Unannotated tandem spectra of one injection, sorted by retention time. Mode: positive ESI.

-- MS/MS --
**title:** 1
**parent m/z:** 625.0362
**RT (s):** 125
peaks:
    393.971 [2]
    415.972 [1]
    455.988 [2]
    475.994 [2]
    477.990 [4]
    540.006 [11]
    541.008 [1]
    558.017 [4]
    622.029 [100]
    623.032 [17]

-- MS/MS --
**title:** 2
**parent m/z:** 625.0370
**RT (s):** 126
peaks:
    393.969 [2]
    413.977 [1]
    415.972 [1]
    455.987 [2]
    475.994 [2]
    477.989 [4]
    540.006 [11]
    558.017 [4]
    622.029 [100]
    623.032 [17]

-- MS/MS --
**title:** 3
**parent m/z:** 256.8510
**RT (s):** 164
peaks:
    81.072 [24]
    84.082 [17]
    85.066 [8]
    99.044 [8]
    102.093 [100]
    123.118 [21]
    128.109 [7]
    145.049 [18]
    202.106 [30]
    234.952 [11]

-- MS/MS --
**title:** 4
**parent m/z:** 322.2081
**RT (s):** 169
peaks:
    81.073 [8]
    93.047 [6]
    98.062 [65]
    102.093 [11]
    110.071 [6]
    152.108 [61]
    153.110 [6]
    237.159 [100]
    238.164 [13]
    260.111 [12]

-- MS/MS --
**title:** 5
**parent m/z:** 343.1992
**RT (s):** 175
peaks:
    81.070 [5]
    84.084 [5]
    123.117 [25]
    145.050 [43]
    146.052 [5]
    162.074 [6]
    176.104 [7]
    202.107 [100]
    203.111 [8]
    331.214 [5]

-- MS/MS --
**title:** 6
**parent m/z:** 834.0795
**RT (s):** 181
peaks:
    70.068 [9]
    84.082 [22]
    102.057 [9]
    129.103 [100]
    183.148 [9]
    185.094 [8]
    213.087 [12]
    226.119 [29]
    240.135 [11]
    244.129 [17]

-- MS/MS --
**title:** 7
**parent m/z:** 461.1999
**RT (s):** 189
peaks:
    84.083 [2]
    110.069 [2]
    120.083 [3]
    129.100 [8]
    130.051 [2]
    139.113 [6]
    162.025 [2]
    179.047 [2]
    459.184 [47]
    461.199 [100]

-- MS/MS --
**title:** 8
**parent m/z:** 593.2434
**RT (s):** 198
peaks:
    86.096 [7]
    129.102 [24]
    155.078 [6]
    187.142 [6]
    417.173 [5]
    590.332 [12]
    591.339 [5]
    593.241 [100]

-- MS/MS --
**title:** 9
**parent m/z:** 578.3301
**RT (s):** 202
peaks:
    74.061 [4]
    84.082 [3]
    113.071 [6]
    120.082 [6]
    129.099 [6]
    136.075 [5]
    161.072 [4]
    244.169 [4]
    493.275 [11]
    578.331 [100]

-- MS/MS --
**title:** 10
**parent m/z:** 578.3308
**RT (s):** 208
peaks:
    86.098 [6]
    102.055 [3]
    115.086 [4]
    120.080 [3]
    121.086 [4]
    136.077 [4]
    156.080 [4]
    576.239 [3]
    578.330 [100]

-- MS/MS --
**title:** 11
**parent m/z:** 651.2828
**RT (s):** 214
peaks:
    84.044 [2]
    110.071 [2]
    129.102 [3]
    622.031 [3]
    649.271 [14]
    651.283 [100]

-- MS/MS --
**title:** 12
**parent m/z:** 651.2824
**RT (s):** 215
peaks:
    120.080 [2]
    129.102 [5]
    475.206 [2]
    649.195 [3]
    649.269 [30]
    651.285 [100]

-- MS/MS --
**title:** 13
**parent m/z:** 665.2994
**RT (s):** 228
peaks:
    70.066 [2]
    86.098 [3]
    120.082 [6]
    129.103 [4]
    213.088 [2]
    323.705 [2]
    379.236 [3]
    622.032 [21]
    663.284 [4]
    665.299 [100]

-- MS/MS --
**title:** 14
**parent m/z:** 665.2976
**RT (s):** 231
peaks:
    110.071 [2]
    129.104 [2]
    159.090 [2]
    333.066 [4]
    355.045 [10]
    356.049 [2]
    385.048 [4]
    622.030 [9]
    663.284 [30]
    665.299 [100]

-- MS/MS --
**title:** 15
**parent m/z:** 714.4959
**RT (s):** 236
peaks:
    84.048 [24]
    84.084 [38]
    86.100 [41]
    102.058 [24]
    104.056 [25]
    129.105 [100]
    136.079 [39]
    149.078 [23]
    187.148 [34]
    260.112 [54]

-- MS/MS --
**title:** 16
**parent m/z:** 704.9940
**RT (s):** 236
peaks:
    84.084 [34]
    86.100 [36]
    104.054 [20]
    120.085 [17]
    129.106 [100]
    136.079 [29]
    149.079 [24]
    186.129 [17]
    187.149 [32]
    260.111 [41]

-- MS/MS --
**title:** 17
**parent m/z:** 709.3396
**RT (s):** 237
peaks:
    84.048 [27]
    84.085 [31]
    86.100 [36]
    102.059 [30]
    129.105 [100]
    136.079 [44]
    149.078 [28]
    187.148 [30]
    260.112 [48]
    709.342 [53]

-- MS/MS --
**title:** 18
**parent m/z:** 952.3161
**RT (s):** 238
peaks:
    86.099 [29]
    104.055 [24]
    129.103 [41]
    149.075 [24]
    187.146 [36]
    215.143 [22]
    260.109 [100]
    344.186 [20]
    373.195 [35]
    726.438 [22]

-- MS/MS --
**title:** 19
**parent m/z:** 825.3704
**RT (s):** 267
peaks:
    86.097 [1]
    129.103 [2]
    155.071 [2]
    417.171 [2]
    622.031 [2]
    825.372 [100]

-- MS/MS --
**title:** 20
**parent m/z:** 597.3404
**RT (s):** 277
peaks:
    155.071 [2]
    184.072 [8]
    232.122 [3]
    385.190 [2]
    595.326 [11]
    597.341 [100]

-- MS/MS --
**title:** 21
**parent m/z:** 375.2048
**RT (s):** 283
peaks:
    123.118 [4]
    134.056 [5]
    135.064 [8]
    148.076 [3]
    373.190 [25]
    375.203 [100]

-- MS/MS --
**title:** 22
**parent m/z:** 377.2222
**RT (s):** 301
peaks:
    155.072 [1]
    375.205 [10]
    377.220 [100]

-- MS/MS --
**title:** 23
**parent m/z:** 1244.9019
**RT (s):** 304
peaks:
    120.081 [36]
    213.087 [18]
    258.145 [59]
    270.109 [24]
    385.134 [23]
    426.236 [25]
    549.196 [22]
    567.206 [100]
    568.206 [25]
    698.244 [21]

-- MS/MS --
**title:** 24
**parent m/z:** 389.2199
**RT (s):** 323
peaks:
    389.220 [100]

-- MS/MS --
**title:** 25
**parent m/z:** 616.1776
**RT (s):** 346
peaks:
    437.191 [1]
    498.149 [1]
    540.002 [1]
    543.146 [1]
    555.167 [2]
    557.163 [28]
    558.165 [11]
    559.169 [2]
    614.182 [7]
    616.177 [100]

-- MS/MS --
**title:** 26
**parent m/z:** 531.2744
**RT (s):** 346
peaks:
    118.086 [7]
    119.086 [100]
    120.090 [10]
    133.064 [16]
    135.082 [11]
    263.127 [13]
    528.351 [5]

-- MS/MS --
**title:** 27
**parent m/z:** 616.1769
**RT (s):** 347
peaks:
    498.148 [2]
    540.007 [1]
    543.146 [1]
    555.169 [3]
    556.171 [1]
    557.163 [32]
    558.167 [12]
    559.170 [2]
    614.182 [8]
    616.177 [100]

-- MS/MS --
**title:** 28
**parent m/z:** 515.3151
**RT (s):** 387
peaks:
    86.098 [6]
    104.108 [47]
    146.982 [18]
    184.074 [4]
    313.275 [22]
    314.277 [3]
    459.249 [100]
    460.253 [15]
    478.328 [6]
    515.314 [3]

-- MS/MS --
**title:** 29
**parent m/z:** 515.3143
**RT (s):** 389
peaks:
    86.098 [5]
    104.108 [44]
    146.982 [20]
    184.074 [3]
    313.274 [20]
    314.277 [7]
    415.223 [3]
    459.198 [6]
    459.248 [100]
    460.253 [18]

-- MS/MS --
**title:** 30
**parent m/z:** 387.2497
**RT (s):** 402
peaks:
    88.078 [4]
    114.091 [14]
    132.103 [98]
    133.106 [9]
    150.115 [7]
    283.198 [4]
    283.263 [100]
    284.267 [31]
    285.265 [3]
    387.254 [11]

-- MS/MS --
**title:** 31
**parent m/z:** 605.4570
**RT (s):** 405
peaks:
    107.087 [11]
    119.086 [11]
    121.101 [11]
    131.085 [16]
    145.103 [15]
    155.087 [11]
    169.101 [11]
    303.233 [22]
    477.373 [12]
    605.456 [100]

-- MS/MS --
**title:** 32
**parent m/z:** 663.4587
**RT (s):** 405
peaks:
    184.073 [3]
    325.213 [12]
    326.214 [4]
    341.175 [1]
    341.210 [4]
    343.224 [100]
    344.227 [24]
    345.229 [3]
    361.221 [2]
    622.021 [1]

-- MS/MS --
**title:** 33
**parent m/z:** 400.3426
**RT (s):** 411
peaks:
    85.030 [100]
    86.033 [5]
    109.100 [5]
    144.103 [16]
    239.235 [8]
    283.263 [36]
    284.268 [4]
    337.204 [9]
    341.267 [11]
    400.342 [63]

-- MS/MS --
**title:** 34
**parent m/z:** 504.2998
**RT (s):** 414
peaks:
    120.966 [30]
    164.010 [18]
    283.264 [100]
    284.264 [22]
    341.306 [65]
    342.307 [15]
    380.313 [9]
    461.264 [19]
    462.275 [13]
    504.297 [25]

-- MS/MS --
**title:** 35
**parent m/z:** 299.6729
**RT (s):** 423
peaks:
    104.107 [66]
    112.992 [31]
    131.003 [19]
    136.932 [29]
    154.943 [33]
    172.953 [19]
    184.073 [100]
    198.967 [30]
    210.967 [18]
    228.979 [20]

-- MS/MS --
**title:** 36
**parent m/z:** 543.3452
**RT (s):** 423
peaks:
    86.099 [6]
    104.108 [39]
    146.982 [17]
    184.074 [4]
    341.304 [19]
    342.309 [3]
    487.280 [100]
    488.282 [16]
    506.359 [6]
    543.344 [5]

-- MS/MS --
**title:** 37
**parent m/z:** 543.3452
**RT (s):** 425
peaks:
    86.098 [5]
    104.108 [37]
    146.981 [15]
    341.303 [18]
    342.308 [2]
    443.252 [2]
    487.279 [100]
    488.283 [14]
    506.358 [5]
    543.345 [2]

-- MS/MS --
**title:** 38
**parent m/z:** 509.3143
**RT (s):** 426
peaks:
    104.111 [4]
    184.075 [7]
    367.324 [23]
    507.328 [50]
    509.314 [100]

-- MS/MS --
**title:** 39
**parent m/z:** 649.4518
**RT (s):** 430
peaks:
    184.073 [38]
    185.075 [2]
    646.396 [4]
    647.307 [3]
    649.451 [100]

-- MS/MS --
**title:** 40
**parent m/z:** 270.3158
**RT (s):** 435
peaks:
    71.088 [9]
    85.102 [10]
    270.315 [100]

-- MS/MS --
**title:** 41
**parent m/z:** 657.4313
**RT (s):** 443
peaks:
    184.072 [10]
    657.432 [100]

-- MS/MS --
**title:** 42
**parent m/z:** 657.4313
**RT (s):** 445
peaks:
    184.072 [9]
    616.184 [5]
    655.388 [6]
    657.430 [100]

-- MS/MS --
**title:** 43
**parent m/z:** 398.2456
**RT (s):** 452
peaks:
    86.098 [2]
    124.998 [2]
    133.975 [2]
    163.013 [3]
    184.072 [6]
    319.197 [3]
    337.203 [12]
    338.209 [2]
    396.224 [2]
    398.246 [100]

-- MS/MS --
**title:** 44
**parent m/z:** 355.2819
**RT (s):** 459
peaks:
    124.998 [7]
    184.073 [37]
    264.270 [12]
    265.272 [9]
    285.176 [5]
    303.187 [23]
    355.283 [100]

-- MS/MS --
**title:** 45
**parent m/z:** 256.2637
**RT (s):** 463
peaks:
    88.078 [11]
    102.093 [7]
    116.109 [5]
    130.122 [6]
    256.263 [100]

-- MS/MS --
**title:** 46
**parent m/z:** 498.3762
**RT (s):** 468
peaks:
    184.073 [21]
    248.146 [15]
    264.270 [33]
    362.258 [50]
    362.761 [22]
    371.266 [100]
    371.764 [36]
    372.266 [17]
    380.273 [28]
    380.769 [21]

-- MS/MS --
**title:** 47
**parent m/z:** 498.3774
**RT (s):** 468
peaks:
    184.073 [31]
    216.977 [18]
    264.270 [19]
    362.260 [61]
    362.756 [22]
    371.264 [100]
    371.766 [46]
    380.269 [25]
    380.772 [16]
    441.218 [32]

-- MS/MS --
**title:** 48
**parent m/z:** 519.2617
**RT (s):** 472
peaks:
    104.107 [5]
    149.097 [5]
    184.072 [13]
    251.048 [6]
    307.112 [15]
    363.173 [15]
    364.175 [5]
    371.270 [6]
    419.237 [9]
    519.263 [100]

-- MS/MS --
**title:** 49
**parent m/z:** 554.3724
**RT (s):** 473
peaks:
    184.073 [4]
    426.322 [6]
    504.338 [3]
    551.357 [3]
    554.375 [100]

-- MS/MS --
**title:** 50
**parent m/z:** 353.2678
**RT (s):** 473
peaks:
    82.068 [5]
    86.100 [5]
    98.985 [7]
    125.001 [25]
    184.073 [100]
    185.077 [11]
    256.259 [4]
    264.270 [66]
    265.271 [19]

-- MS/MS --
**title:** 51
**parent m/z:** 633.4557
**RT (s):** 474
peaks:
    184.077 [4]
    567.277 [2]
    633.457 [100]

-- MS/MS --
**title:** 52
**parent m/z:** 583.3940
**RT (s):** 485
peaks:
    184.073 [2]
    447.292 [1]
    558.011 [3]
    583.393 [100]

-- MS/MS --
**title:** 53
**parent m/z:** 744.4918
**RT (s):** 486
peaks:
    164.008 [2]
    184.073 [100]
    185.077 [4]
    385.273 [3]
    601.518 [7]
    602.522 [4]
    603.536 [5]
    604.529 [2]
    703.471 [7]
    744.491 [42]

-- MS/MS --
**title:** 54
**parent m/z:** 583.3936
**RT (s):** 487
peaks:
    184.072 [4]
    558.008 [3]
    580.862 [2]
    583.395 [100]

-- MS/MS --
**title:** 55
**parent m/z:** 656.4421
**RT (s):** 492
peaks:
    117.093 [4]
    184.073 [4]
    519.258 [3]
    653.409 [5]
    654.406 [6]
    656.442 [100]

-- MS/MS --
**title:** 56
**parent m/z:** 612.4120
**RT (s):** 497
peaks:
    184.071 [2]
    612.414 [100]

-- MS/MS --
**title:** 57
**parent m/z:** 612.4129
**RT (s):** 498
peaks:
    117.091 [2]
    184.072 [1]
    331.210 [1]
    612.415 [100]

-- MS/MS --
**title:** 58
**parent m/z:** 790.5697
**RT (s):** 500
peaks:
    146.982 [24]
    184.073 [100]
    185.076 [7]
    585.523 [10]
    607.506 [17]
    608.508 [8]
    731.497 [67]
    732.501 [32]
    733.503 [7]
    790.571 [55]

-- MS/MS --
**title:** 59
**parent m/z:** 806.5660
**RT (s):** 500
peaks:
    146.982 [79]
    184.073 [100]
    621.484 [37]
    622.487 [15]
    623.500 [35]
    745.477 [32]
    747.492 [34]
    748.496 [15]
    804.550 [54]
    806.564 [59]

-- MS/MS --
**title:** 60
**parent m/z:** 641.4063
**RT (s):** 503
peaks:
    134.058 [1]
    184.072 [1]
    606.396 [1]
    638.379 [1]
    639.391 [19]
    641.406 [100]

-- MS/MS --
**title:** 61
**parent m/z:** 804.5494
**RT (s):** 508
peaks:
    146.982 [100]
    184.073 [86]
    621.484 [59]
    622.488 [23]
    623.499 [41]
    745.477 [49]
    746.481 [24]
    747.491 [41]
    802.534 [20]
    804.549 [75]

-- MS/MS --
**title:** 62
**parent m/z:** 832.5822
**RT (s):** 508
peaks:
    86.098 [11]
    146.982 [67]
    184.073 [100]
    627.533 [14]
    649.515 [52]
    650.519 [25]
    773.508 [47]
    774.511 [24]
    776.593 [9]
    832.581 [72]

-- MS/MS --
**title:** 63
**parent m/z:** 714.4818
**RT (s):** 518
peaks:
    184.072 [97]
    185.076 [4]
    263.230 [3]
    575.501 [21]
    576.504 [7]
    577.522 [3]
    711.464 [2]
    714.484 [100]

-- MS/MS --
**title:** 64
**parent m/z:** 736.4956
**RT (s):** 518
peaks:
    125.000 [4]
    146.981 [6]
    164.007 [3]
    184.073 [100]
    185.076 [12]
    186.081 [3]
    597.478 [3]
    681.476 [4]
    733.548 [3]
    736.497 [38]

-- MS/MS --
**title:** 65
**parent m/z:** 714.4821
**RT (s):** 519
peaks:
    97.067 [2]
    184.073 [100]
    185.076 [3]
    575.503 [26]
    576.515 [7]
    577.514 [4]
    655.474 [4]
    714.480 [58]

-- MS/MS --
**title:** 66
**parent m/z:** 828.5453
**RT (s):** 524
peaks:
    146.981 [49]
    184.073 [100]
    623.504 [13]
    645.483 [57]
    646.488 [25]
    649.518 [15]
    769.476 [45]
    770.477 [25]
    773.508 [17]
    828.549 [60]

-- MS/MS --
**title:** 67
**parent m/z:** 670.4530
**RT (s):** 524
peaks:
    81.032 [1]
    117.092 [2]
    184.073 [1]
    313.198 [1]
    622.025 [2]
    667.411 [1]
    668.442 [1]
    670.456 [100]

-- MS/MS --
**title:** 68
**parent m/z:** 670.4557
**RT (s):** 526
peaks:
    157.102 [1]
    175.132 [1]
    184.074 [2]
    226.950 [1]
    389.251 [1]
    447.295 [1]
    563.375 [1]
    622.028 [2]
    667.413 [2]
    670.455 [100]

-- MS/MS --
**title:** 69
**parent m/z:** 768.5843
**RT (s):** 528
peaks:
    146.981 [3]
    184.072 [100]
    185.076 [5]
    625.521 [5]
    707.498 [3]
    765.513 [24]
    766.016 [21]
    766.521 [10]
    767.018 [3]
    768.585 [7]

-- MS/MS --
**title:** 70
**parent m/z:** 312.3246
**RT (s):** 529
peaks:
    88.076 [10]
    312.325 [100]

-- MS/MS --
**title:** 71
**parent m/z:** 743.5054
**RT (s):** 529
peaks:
    164.007 [3]
    184.073 [100]
    185.076 [6]
    601.517 [9]
    602.519 [3]
    603.531 [3]
    605.487 [2]
    703.472 [3]
    704.470 [2]
    743.500 [24]

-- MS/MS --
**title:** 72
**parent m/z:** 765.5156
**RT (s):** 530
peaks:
    86.099 [2]
    146.981 [6]
    184.072 [100]
    185.076 [4]
    625.515 [4]
    626.519 [2]
    627.536 [2]
    707.495 [5]
    708.499 [3]
    765.514 [17]

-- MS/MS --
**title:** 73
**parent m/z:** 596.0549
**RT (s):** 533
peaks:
    104.110 [5]
    184.071 [13]
    252.875 [6]
    596.055 [100]

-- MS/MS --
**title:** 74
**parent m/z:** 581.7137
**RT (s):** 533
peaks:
    581.305 [4]
    581.379 [92]
    581.606 [5]
    581.716 [100]
    582.048 [50]

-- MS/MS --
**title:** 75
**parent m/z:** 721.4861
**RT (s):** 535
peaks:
    184.072 [100]
    203.178 [7]
    269.226 [7]
    279.266 [9]
    361.272 [57]
    362.276 [13]
    364.259 [9]
    542.486 [11]
    666.479 [12]
    721.489 [59]

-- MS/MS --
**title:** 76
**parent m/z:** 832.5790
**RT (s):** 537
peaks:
    86.097 [11]
    146.981 [73]
    184.072 [57]
    627.532 [16]
    649.514 [78]
    650.517 [34]
    773.505 [62]
    774.508 [30]
    830.561 [9]
    832.579 [100]

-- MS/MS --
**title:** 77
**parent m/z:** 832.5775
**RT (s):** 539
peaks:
    86.098 [14]
    146.981 [67]
    184.072 [47]
    627.532 [17]
    649.513 [85]
    650.517 [36]
    773.505 [65]
    774.509 [33]
    830.561 [11]
    832.578 [100]

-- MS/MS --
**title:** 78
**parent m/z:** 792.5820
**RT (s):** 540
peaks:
    146.981 [16]
    184.072 [100]
    185.075 [6]
    613.474 [9]
    731.492 [15]
    732.497 [8]
    733.510 [9]
    737.466 [5]
    790.566 [10]
    792.580 [11]

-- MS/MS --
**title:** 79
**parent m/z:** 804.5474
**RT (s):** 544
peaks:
    86.097 [11]
    146.981 [51]
    184.072 [100]
    599.500 [15]
    621.483 [66]
    622.485 [30]
    745.474 [54]
    746.477 [25]
    747.480 [8]
    804.547 [80]

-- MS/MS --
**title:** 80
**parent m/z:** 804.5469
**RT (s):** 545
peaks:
    86.097 [12]
    146.981 [65]
    184.072 [83]
    599.500 [21]
    621.481 [93]
    622.485 [41]
    623.489 [10]
    745.473 [74]
    746.477 [34]
    804.547 [100]

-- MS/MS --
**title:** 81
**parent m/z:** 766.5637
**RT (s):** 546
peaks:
    146.981 [14]
    184.072 [100]
    185.076 [15]
    186.076 [8]
    561.522 [4]
    707.496 [13]
    708.502 [5]
    764.507 [7]
    765.008 [7]
    766.565 [12]

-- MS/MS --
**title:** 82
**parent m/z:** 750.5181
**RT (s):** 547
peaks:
    146.981 [34]
    184.072 [100]
    185.075 [6]
    361.271 [25]
    362.273 [8]
    551.491 [12]
    573.484 [10]
    611.538 [7]
    697.466 [8]
    750.510 [88]

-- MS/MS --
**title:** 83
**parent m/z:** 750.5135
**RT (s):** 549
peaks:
    146.981 [35]
    184.072 [100]
    185.073 [10]
    361.274 [16]
    387.286 [16]
    551.500 [10]
    573.482 [13]
    695.459 [9]
    697.466 [10]
    750.510 [50]

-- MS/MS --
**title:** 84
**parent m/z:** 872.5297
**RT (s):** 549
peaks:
    146.981 [20]
    184.071 [15]
    621.481 [30]
    622.484 [16]
    745.473 [36]
    746.479 [18]
    804.545 [100]
    805.548 [60]
    806.554 [13]
    868.582 [10]

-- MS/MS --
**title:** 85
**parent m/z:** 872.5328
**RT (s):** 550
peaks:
    146.981 [20]
    184.072 [16]
    621.479 [34]
    622.483 [11]
    745.471 [33]
    746.474 [18]
    804.543 [100]
    805.549 [56]
    806.554 [16]
    869.089 [7]

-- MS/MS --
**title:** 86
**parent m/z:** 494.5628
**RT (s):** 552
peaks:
    494.563 [100]

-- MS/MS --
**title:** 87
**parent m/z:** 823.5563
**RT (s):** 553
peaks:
    146.980 [19]
    184.072 [100]
    637.478 [11]
    756.548 [15]
    757.553 [8]
    761.458 [15]
    763.478 [8]
    820.526 [12]
    821.592 [12]
    823.550 [49]

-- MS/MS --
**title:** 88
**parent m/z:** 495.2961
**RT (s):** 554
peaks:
    494.562 [22]
    495.151 [1]
    495.193 [1]
    495.297 [100]
    495.567 [7]

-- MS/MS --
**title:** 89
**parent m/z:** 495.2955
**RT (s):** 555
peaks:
    90.976 [2]
    495.296 [100]

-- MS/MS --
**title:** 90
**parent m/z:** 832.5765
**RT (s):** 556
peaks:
    146.981 [99]
    184.072 [80]
    647.497 [73]
    648.499 [40]
    649.511 [70]
    650.514 [32]
    771.488 [66]
    773.504 [70]
    830.562 [87]
    832.574 [100]

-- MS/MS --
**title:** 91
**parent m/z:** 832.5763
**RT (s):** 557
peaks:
    146.981 [96]
    184.072 [75]
    647.495 [82]
    648.499 [36]
    649.511 [65]
    771.488 [69]
    772.490 [30]
    773.501 [54]
    830.559 [100]
    832.574 [80]

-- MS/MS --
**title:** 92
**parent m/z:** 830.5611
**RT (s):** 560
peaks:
    146.981 [87]
    184.071 [45]
    647.495 [82]
    648.499 [40]
    649.511 [52]
    650.514 [21]
    771.487 [69]
    772.492 [38]
    773.501 [43]
    830.561 [100]

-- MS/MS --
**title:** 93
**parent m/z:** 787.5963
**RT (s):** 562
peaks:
    146.981 [11]
    184.072 [100]
    185.074 [11]
    186.076 [3]
    600.495 [4]
    601.501 [4]
    724.489 [3]
    725.495 [4]
    783.563 [5]
    784.569 [13]

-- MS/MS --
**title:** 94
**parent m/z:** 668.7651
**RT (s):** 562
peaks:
    184.071 [5]
    311.292 [8]
    665.435 [4]
    668.768 [100]

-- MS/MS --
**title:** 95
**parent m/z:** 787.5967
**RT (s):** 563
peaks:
    146.981 [11]
    184.072 [100]
    185.075 [12]
    186.076 [4]
    601.502 [4]
    724.489 [3]
    725.493 [4]
    783.565 [4]
    784.567 [11]
    785.573 [4]

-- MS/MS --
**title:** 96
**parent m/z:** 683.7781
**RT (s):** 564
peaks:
    683.383 [6]
    683.446 [86]
    683.592 [6]
    683.780 [100]
    684.114 [74]

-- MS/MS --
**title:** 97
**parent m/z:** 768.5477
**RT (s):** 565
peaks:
    146.980 [28]
    184.071 [100]
    185.074 [7]
    577.515 [5]
    599.496 [6]
    627.530 [22]
    628.529 [8]
    707.492 [11]
    723.490 [5]
    766.563 [9]

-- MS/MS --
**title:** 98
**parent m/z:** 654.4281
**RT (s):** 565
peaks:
    653.412 [5]
    653.741 [4]
    654.095 [91]
    654.428 [100]
    654.690 [5]
    654.764 [73]

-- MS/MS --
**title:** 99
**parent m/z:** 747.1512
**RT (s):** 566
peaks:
    86.096 [3]
    119.086 [2]
    184.071 [100]
    185.077 [5]
    361.267 [4]
    387.286 [3]
    603.522 [3]
    743.473 [2]
    744.571 [3]
    747.155 [23]

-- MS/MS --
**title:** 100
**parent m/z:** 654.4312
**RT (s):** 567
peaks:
    233.170 [4]
    654.427 [100]

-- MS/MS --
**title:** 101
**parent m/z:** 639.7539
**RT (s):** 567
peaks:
    447.289 [5]
    639.755 [100]

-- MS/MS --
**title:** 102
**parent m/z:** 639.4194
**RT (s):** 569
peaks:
    157.104 [3]
    311.293 [3]
    639.419 [100]

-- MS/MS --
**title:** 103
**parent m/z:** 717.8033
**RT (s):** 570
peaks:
    184.072 [50]
    575.493 [4]
    717.802 [100]

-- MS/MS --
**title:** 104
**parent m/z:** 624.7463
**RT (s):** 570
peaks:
    393.967 [2]
    415.967 [1]
    455.983 [2]
    475.988 [2]
    477.984 [4]
    540.000 [11]
    558.012 [4]
    622.022 [100]
    623.025 [17]
    624.742 [3]

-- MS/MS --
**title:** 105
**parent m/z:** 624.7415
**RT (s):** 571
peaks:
    393.965 [3]
    413.973 [2]
    455.982 [2]
    475.990 [3]
    477.984 [5]
    539.999 [11]
    558.009 [4]
    622.022 [100]
    623.024 [17]
    624.741 [4]

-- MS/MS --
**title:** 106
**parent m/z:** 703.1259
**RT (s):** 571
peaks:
    124.998 [3]
    184.071 [100]
    185.075 [3]
    226.949 [2]
    285.005 [2]
    337.271 [1]
    339.286 [2]
    355.066 [2]
    362.924 [1]
    703.127 [19]

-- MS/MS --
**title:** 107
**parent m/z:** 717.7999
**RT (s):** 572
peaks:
    184.071 [54]
    185.076 [7]
    715.410 [5]
    715.513 [6]
    717.802 [100]

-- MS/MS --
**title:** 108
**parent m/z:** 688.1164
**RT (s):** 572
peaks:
    685.422 [7]
    685.761 [11]
    686.451 [6]
    688.117 [100]

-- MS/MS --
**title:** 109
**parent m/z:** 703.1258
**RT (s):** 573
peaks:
    86.098 [1]
    124.996 [1]
    184.071 [100]
    185.075 [7]
    186.076 [1]
    226.950 [2]
    337.268 [2]
    362.922 [1]
    701.551 [3]
    703.124 [21]

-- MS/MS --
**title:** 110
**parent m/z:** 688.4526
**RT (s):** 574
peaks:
    184.073 [8]
    685.422 [6]
    685.763 [5]
    686.095 [6]
    686.464 [4]
    688.448 [100]

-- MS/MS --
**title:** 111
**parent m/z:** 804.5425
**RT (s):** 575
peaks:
    146.980 [44]
    184.071 [100]
    599.496 [9]
    621.478 [39]
    622.484 [17]
    625.510 [10]
    745.469 [33]
    746.473 [14]
    749.500 [10]
    804.544 [48]

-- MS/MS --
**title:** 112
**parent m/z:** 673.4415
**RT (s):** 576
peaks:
    184.071 [20]
    670.447 [8]
    670.746 [7]
    671.085 [8]
    671.414 [7]
    671.483 [19]
    673.442 [100]

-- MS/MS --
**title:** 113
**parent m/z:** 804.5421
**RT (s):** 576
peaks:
    86.097 [9]
    146.980 [58]
    184.071 [100]
    621.479 [36]
    622.481 [16]
    625.507 [12]
    745.469 [28]
    746.472 [15]
    749.500 [13]
    804.542 [37]

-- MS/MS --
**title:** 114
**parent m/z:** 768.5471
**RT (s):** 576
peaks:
    146.980 [19]
    184.071 [89]
    341.300 [33]
    627.527 [100]
    628.531 [43]
    707.490 [10]
    766.165 [42]
    766.499 [49]
    766.564 [10]
    766.832 [32]

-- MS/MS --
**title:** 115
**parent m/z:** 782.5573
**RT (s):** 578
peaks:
    146.980 [100]
    184.071 [100]
    577.513 [19]
    597.479 [26]
    599.493 [29]
    721.469 [24]
    723.484 [31]
    724.487 [14]
    780.542 [38]
    782.558 [56]

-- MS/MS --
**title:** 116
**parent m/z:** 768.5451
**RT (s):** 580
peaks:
    146.981 [12]
    184.070 [60]
    203.175 [6]
    341.302 [33]
    342.304 [9]
    627.527 [100]
    628.531 [48]
    629.532 [10]
    766.165 [7]
    766.500 [12]

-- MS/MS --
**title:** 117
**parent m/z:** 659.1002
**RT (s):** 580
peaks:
    657.423 [3]
    659.100 [100]

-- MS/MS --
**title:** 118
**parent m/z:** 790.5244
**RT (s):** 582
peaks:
    146.980 [8]
    164.007 [7]
    184.071 [100]
    185.074 [12]
    647.495 [11]
    648.500 [5]
    649.509 [12]
    650.514 [5]
    747.483 [7]
    790.522 [12]

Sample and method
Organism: Mus musculus
MS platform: impact
Preparation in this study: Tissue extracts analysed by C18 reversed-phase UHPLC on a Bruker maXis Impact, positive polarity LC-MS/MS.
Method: C18 RP-UHPLC positive maXis Impact
Material: uterus
